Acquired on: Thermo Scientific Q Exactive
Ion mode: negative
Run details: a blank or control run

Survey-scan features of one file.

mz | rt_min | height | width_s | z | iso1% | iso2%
156.001 | 17.26 | 4.4e5 | 251 | - | - | -
95.980 | 17.27 | 4.7e5 | 246 | - | - | -
166.984 | 17.27 | 5.6e5 | 243 | 1 | 3 | -
121.031 | 17.31 | 2.1e5 | 4 | - | - | -
156.998 | 17.41 | 3.0e5 | 243 | - | - | -
272.883 | 17.44 | 4.1e5 | 97 | - | - | -
195.906 | 17.46 | 3.2e5 | 99 | - | - | -
138.020 | 17.49 | 2.3e5 | 45 | - | - | -
96.939 | 17.52 | 1.7e5 | 4 | - | - | -
96.939 | 17.58 | 1.8e5 | 4 | - | - | -
96.939 | 17.61 | 1.8e5 | 1 | - | - | -
97.001 | 17.63 | 1.8e5 | 5 | - | - | -
97.000 | 17.66 | 1.8e5 | 7 | - | - | -
96.939 | 17.72 | 1.9e5 | 6 | - | - | -
191.020 | 17.77 | 1.0e6 | 127 | - | - | -
97.000 | 17.78 | 1.9e5 | 4 | - | - | -
96.938 | 17.79 | 1.8e5 | 2 | - | - | -
97.000 | 17.79 | 1.8e5 | 1 | - | - | -
96.939 | 17.81 | 1.9e5 | 3 | - | - | -
121.031 | 17.83 | 2.5e5 | 27 | - | - | -
97.000 | 17.87 | 2.0e5 | 6 | - | - | -
96.939 | 17.90 | 2.0e5 | 3 | - | - | -
234.914 | 17.92 | 1.8e5 | 48 | - | - | -
96.939 | 17.93 | 2.1e5 | 3 | - | - | -
174.947 | 17.94 | 1.4e6 | 120 | - | - | -
196.895 | 17.94 | 1.1e6 | 38 | - | - | -
274.872 | 17.94 | 3.7e5 | 34 | - | - | -
252.924 | 17.94 | 3.4e5 | 54 | - | - | -
314.880 | 17.94 | 2.5e5 | 24 | - | - | -
254.913 | 17.94 | 6.3e5 | 27 | - | - | -
96.960 | 17.94 | 3.4e5 | 32 | - | - | -
97.001 | 17.94 | 2.0e5 | 4 | - | - | -
292.923 | 17.95 | 1.9e5 | 21 | - | - | -
119.035 | 17.96 | 1.0e7 | 624 | 1 | 4 | 6
115.040 | 17.96 | 1.1e6 | 707 | - | - | -
101.024 | 17.96 | 5.0e5 | 104 | - | - | -
103.040 | 17.96 | 2.7e5 | 148 | - | - | -
84.009 | 17.97 | 2.5e5 | 2 | - | - | -
120.035 | 17.97 | 2.4e5 | 2 | - | - | -
101.983 | 17.97 | 1.9e5 | 1 | - | - | -
